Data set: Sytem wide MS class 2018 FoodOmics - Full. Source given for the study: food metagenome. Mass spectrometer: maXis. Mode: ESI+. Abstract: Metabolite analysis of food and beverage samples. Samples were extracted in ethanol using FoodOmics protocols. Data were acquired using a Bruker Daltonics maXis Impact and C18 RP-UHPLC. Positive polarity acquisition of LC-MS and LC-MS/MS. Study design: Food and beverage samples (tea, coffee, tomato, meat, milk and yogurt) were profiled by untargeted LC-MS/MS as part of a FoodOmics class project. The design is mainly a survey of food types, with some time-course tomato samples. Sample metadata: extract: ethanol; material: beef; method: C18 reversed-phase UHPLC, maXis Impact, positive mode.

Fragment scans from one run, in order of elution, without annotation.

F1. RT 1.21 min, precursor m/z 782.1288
#Product m/z	Relative intensity
144.081	100
145.083	13
161.107	20
622.029	22

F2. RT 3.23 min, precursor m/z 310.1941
#Product m/z	Relative intensity
70.067	14
84.082	38
86.098	25
101.107	5
112.074	3
129.102	100
130.104	6
136.074	14
147.112	9
169.133	26
228.172	8
293.148	13
294.150	3

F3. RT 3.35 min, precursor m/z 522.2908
#Product m/z	Relative intensity
86.098	9
129.103	12
141.100	15
147.112	10
156.102	4
169.097	10
201.123	100
202.127	11
218.149	9
228.096	6
229.117	23
230.120	10
238.116	5
246.111	6
256.128	14
289.148	5
299.133	5
317.141	5
339.162	8
346.206	7
351.691	17
352.192	6
370.173	5
414.195	4
447.255	9
457.245	5
458.242	4
485.238	5

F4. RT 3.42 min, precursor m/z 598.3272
#Product m/z	Relative intensity
70.067	16
116.071	46
141.101	57
169.097	100
170.100	12
187.109	19
222.123	6
238.155	6
240.133	18
266.149	39
284.162	32
285.160	7
309.187	15
337.186	80
338.189	21
373.204	8
380.226	6
408.223	25
409.231	7
434.245	12
452.268	6
456.753	7
477.281	8
505.280	30
506.279	10
548.317	7
576.314	27
577.321	15

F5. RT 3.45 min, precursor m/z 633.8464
#Product m/z	Relative intensity
70.067	10
116.070	30
141.102	35
169.097	100
170.101	11
187.106	17
240.135	31
266.150	34
283.179	7
284.160	32
285.165	7
301.670	9
309.193	19
311.172	17
337.186	87
338.191	19
380.231	5
408.224	16
434.243	9
452.249	9
477.282	9
479.261	12
480.266	4
505.275	39
506.278	17
576.318	5
620.340	5
631.798	4

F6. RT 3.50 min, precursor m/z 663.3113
#Product m/z	Relative intensity
136.074	8
145.061	21
155.081	19
175.118	21
185.090	7
198.087	5
202.082	16
240.170	6
242.112	8
268.165	10
275.142	6
285.119	11
299.133	6
303.124	6
339.201	7
341.150	6
361.184	11
368.157	15
386.163	14
459.220	7
499.205	7
517.207	9
531.285	13
532.294	5
611.312	11
628.343	100
629.344	33
630.350	6

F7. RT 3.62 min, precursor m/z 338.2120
#Product m/z	Relative intensity
70.066	21
86.099	8
110.071	33
120.078	6
156.076	100
169.133	36
185.161	5
197.129	22
207.124	7
235.119	35
253.130	42
254.130	6

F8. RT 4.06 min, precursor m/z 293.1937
#Product m/z	Relative intensity
72.085	15
138.127	6
157.053	7
171.068	7
175.066	14
189.082	6
193.073	12
193.122	6
194.086	21
202.127	10
207.091	7
212.096	42
213.099	5
230.105	100
231.108	7
239.105	5
248.079	3
248.116	82
249.119	8
257.116	15

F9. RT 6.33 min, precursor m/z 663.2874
#Product m/z	Relative intensity
155.010	15
211.039	5
247.058	8
286.991	5
337.274	100
338.278	27
473.276	5
483.188	5

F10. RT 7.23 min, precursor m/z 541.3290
#Product m/z	Relative intensity
104.108	16
146.980	24
184.073	5
339.288	19
485.197	4
485.264	100
486.267	12

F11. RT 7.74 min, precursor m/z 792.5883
#Product m/z	Relative intensity
86.096	5
95.085	4
124.999	3
135.117	5
146.981	63
184.073	100
185.075	7
267.263	4
307.299	11
339.289	4
341.308	5
352.282	5
354.294	3
587.528	8
591.535	3
605.550	82
606.551	35
607.551	4
609.528	5
610.525	5
613.519	10
733.515	47
734.518	19
735.519	6
737.505	11
792.588	41

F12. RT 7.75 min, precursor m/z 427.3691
#Product m/z	Relative intensity
121.063	14
307.273	3
307.310	50
308.312	13
425.350	6
427.370	100

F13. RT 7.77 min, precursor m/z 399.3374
#Product m/z	Relative intensity
132.080	9
144.080	100
145.085	11
184.071	6
240.270	4
268.262	13
269.265	6

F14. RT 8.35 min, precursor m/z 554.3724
#Product m/z	Relative intensity
184.075	11
299.196	27
300.192	4
554.372	100

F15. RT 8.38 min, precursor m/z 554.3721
#Product m/z	Relative intensity
184.075	5
554.373	100

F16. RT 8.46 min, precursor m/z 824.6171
#Product m/z	Relative intensity
146.983	17
184.073	100
351.290	9
353.305	7
639.527	5
640.605	14
641.545	12
641.594	5
642.553	10
764.592	15
765.539	16
765.597	9
766.575	16
767.592	6
822.595	8
824.614	15

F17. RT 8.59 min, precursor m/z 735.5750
#Product m/z	Relative intensity
184.074	100
185.075	5
375.229	3
379.282	65
380.287	28
381.292	5
732.592	3
733.589	5

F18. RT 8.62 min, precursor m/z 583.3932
#Product m/z	Relative intensity
184.077	5
583.392	100

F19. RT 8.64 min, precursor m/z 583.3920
#Product m/z	Relative intensity
184.071	5
583.392	100

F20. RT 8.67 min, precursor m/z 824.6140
#Product m/z	Relative intensity
146.981	10
184.073	100
185.078	8
351.289	12
640.599	4
641.551	9
642.546	5
709.517	4
763.525	4
764.593	7
765.546	14
766.548	10
768.585	5
822.634	8
824.615	20

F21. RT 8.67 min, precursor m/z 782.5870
#Product m/z	Relative intensity
146.982	22
184.073	100
185.076	5
293.284	3
575.540	5
597.524	3
721.513	25
722.520	15
723.495	5
780.588	21

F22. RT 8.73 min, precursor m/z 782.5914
#Product m/z	Relative intensity
125.001	4
146.981	23
184.073	100
185.076	6
293.283	7
575.541	4
576.546	3
597.518	4
721.516	28
722.518	12
723.526	3
780.587	25
782.582	6

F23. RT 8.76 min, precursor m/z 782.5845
#Product m/z	Relative intensity
86.098	5
125.000	4
146.981	38
184.073	100
185.077	8
293.284	8
575.535	6
597.526	3
599.505	4
721.514	39
722.523	18
723.516	5
780.587	38
782.580	7

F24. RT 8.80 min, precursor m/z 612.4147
#Product m/z	Relative intensity
184.075	5
612.414	100

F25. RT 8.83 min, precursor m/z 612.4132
#Product m/z	Relative intensity
184.074	2
612.414	100

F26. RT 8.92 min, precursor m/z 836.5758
#Product m/z	Relative intensity
146.980	18
184.040	4
184.073	100
185.079	4
369.333	4
563.545	6
707.496	11
708.509	6
709.515	40
710.517	20
721.523	6
766.571	12
767.559	4
768.590	55
769.590	29
770.599	8
775.451	4
775.529	9
780.590	10
834.607	12

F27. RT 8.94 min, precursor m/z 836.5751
#Product m/z	Relative intensity
86.096	5
146.982	29
184.073	100
185.083	6
563.530	7
651.483	6
707.495	8
709.515	33
710.520	17
711.514	5
721.521	7
747.480	4
766.570	11
768.588	46
769.596	37
770.595	7
775.521	10
776.525	6
780.590	10
781.592	5
834.592	7

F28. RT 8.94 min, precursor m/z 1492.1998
#Product m/z	Relative intensity
184.073	100
185.077	5
744.598	8
745.590	4
746.605	58
747.609	26
748.607	8
760.624	3
768.590	9
1490.157	3
1492.198	18

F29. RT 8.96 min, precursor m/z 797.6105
#Product m/z	Relative intensity
86.098	3
146.981	17
184.073	100
185.076	4
589.556	4
613.514	4
735.528	12
736.536	6
737.510	7
794.604	10
795.604	7

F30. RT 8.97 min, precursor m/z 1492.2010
#Product m/z	Relative intensity
184.073	100
185.077	7
744.589	7
745.590	4
746.606	50
747.610	26
748.620	4
760.622	3
768.589	10
769.591	3
1490.203	5
1492.215	10

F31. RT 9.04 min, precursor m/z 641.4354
#Product m/z	Relative intensity
184.073	6
641.435	100

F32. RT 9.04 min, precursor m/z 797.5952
#Product m/z	Relative intensity
146.982	15
184.073	100
589.557	3
591.537	3
613.517	5
735.528	15
736.534	9
737.515	7
794.602	12
795.608	7
797.590	4

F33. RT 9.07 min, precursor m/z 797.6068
#Product m/z	Relative intensity
86.097	4
146.982	22
184.073	100
185.077	5
589.554	5
590.558	3
591.541	4
611.536	3
613.517	6
735.529	17
736.533	10
737.515	8
794.603	17
795.608	10

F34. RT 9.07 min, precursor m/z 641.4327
#Product m/z	Relative intensity
184.073	4
641.434	100

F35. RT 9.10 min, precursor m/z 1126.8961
#Product m/z	Relative intensity
146.983	6
184.073	4
563.542	6
707.499	3
709.515	33
710.523	13
766.571	13
767.575	7
768.588	100
769.591	46
770.596	12

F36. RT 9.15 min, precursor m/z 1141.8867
#Product m/z	Relative intensity
146.981	7
184.073	51
563.538	8
564.539	5
709.518	39
710.527	13
711.519	5
721.527	9
746.601	15
747.604	6
766.583	8
768.591	100
769.593	37
770.592	16
780.587	37
781.593	19
792.574	7
794.591	5
795.608	5
796.574	5

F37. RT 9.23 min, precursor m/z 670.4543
#Product m/z	Relative intensity
184.074	7
670.455	100

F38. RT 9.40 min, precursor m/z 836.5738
#Product m/z	Relative intensity
86.097	6
146.981	21
184.072	69
369.338	5
563.541	17
564.548	4
585.531	6
586.541	4
651.534	8
653.545	4
708.515	4
709.514	60
710.513	27
711.533	6
766.568	8
768.585	100
769.590	60
770.592	9
771.610	4
778.610	13
780.584	10
834.601	13

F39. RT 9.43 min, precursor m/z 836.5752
#Product m/z	Relative intensity
146.982	27
184.071	47
185.074	5
563.540	10
564.548	4
585.531	6
651.531	6
652.526	5
653.557	6
654.623	6
655.496	4
707.494	3
709.515	47
710.522	31
711.515	4
721.516	4
747.502	5
766.577	9
767.583	4
768.588	100
769.592	45
770.598	14
775.518	4
778.612	8
779.600	3
780.585	9
781.593	4
834.589	10

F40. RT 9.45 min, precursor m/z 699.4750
#Product m/z	Relative intensity
184.071	9
699.475	100

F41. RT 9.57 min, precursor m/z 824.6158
#Product m/z	Relative intensity
86.098	3
146.981	10
184.073	100
185.076	6
351.289	4
639.539	4
640.608	4
641.546	5
641.604	4
709.512	5
763.527	7
764.593	8
765.538	9
765.594	4
766.541	5
768.582	8
769.593	6
822.637	13
824.614	13

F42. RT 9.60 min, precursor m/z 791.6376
#Product m/z	Relative intensity
86.098	4
146.981	30
184.073	100
185.076	6
307.298	3
522.357	6
589.555	10
590.557	5
605.551	11
606.557	5
609.517	4
611.538	5
733.514	23
734.522	12
735.531	42
736.534	10
737.526	4

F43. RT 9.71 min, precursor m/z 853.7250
#Product m/z	Relative intensity
146.983	6
184.073	12
572.472	6
575.517	5
599.503	6
723.547	5
735.525	6
769.594	4
781.611	6
782.588	8
783.585	6
792.582	6
793.591	5
794.611	11
853.724	100

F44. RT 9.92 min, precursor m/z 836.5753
#Product m/z	Relative intensity
146.981	44
184.073	45
185.075	8
208.000	7
226.950	6
563.540	16
585.517	9
650.587	16
651.586	14
654.617	25
655.621	8
709.516	74
710.518	25
711.514	6
721.517	7
766.582	6
768.587	100
769.590	60
770.593	11
774.574	20
775.579	19
776.579	9
778.604	36
779.609	19
780.603	12
833.648	23
834.599	7
834.658	14

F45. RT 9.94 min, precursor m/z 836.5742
#Product m/z	Relative intensity
86.098	9
146.981	42
184.073	34
207.995	7
563.538	11
585.525	6
650.586	12
651.590	11
652.605	6
653.556	7
654.566	5
654.619	24
655.627	9
709.516	62
710.514	33
711.521	7
766.570	6
768.587	100
769.591	45
771.595	7
774.573	20
775.577	11
778.610	35
779.607	9
780.591	18
833.650	17
834.600	11
834.668	12

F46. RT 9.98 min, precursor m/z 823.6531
#Product m/z	Relative intensity
86.096	4
124.998	4
146.982	28
184.073	100
185.079	5
351.289	10
549.497	3
637.487	5
639.521	5
640.599	5
641.553	6
683.604	4
709.510	6
760.533	10
761.538	13
763.526	7
764.591	5
765.539	18
766.553	4
768.588	12
769.591	6
820.610	9
821.608	5
823.657	9

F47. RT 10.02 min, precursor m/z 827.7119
#Product m/z	Relative intensity
86.098	6
146.983	14
184.073	100
185.073	6
207.998	6
546.360	14
549.483	6
641.553	8
641.609	8
642.546	7
709.512	24
710.515	6
765.545	19
766.543	9
768.589	23
769.589	7
770.588	5
824.620	13
825.623	10
827.713	55

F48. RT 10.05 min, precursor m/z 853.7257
#Product m/z	Relative intensity
146.982	12
184.073	12
377.308	4
549.483	5
571.471	6
575.501	8
577.519	8
578.523	4
768.591	5
781.596	4
782.585	5
783.580	4
784.556	5
791.551	4
792.576	5
793.605	4
794.604	8
850.620	6
851.625	5
853.724	100

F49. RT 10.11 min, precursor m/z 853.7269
#Product m/z	Relative intensity
146.981	10
184.073	12
377.301	7
550.501	6
571.467	8
575.495	6
576.521	5
577.507	8
599.504	6
667.570	6
722.515	5
723.517	7
782.627	5
791.563	6
792.553	6
793.578	6
850.638	9
851.632	13
853.723	100

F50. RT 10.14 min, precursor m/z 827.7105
#Product m/z	Relative intensity
86.096	5
146.984	11
184.073	100
185.077	10
351.285	10
546.354	16
549.489	4
709.519	11
710.525	6
765.538	10
766.545	6
766.600	7
768.588	16
769.589	9
774.584	5
824.633	10
825.684	5
827.708	56

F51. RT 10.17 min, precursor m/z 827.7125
#Product m/z	Relative intensity
125.000	6
146.982	9
184.073	100
185.073	7
351.289	7
546.361	11
547.367	6
548.364	4
640.601	5
641.559	5
641.594	7
709.507	7
765.539	5
765.590	7
766.582	6
768.584	19
769.587	5
773.538	4
796.631	4
824.632	7
825.553	5
825.612	6
825.656	6
827.714	38
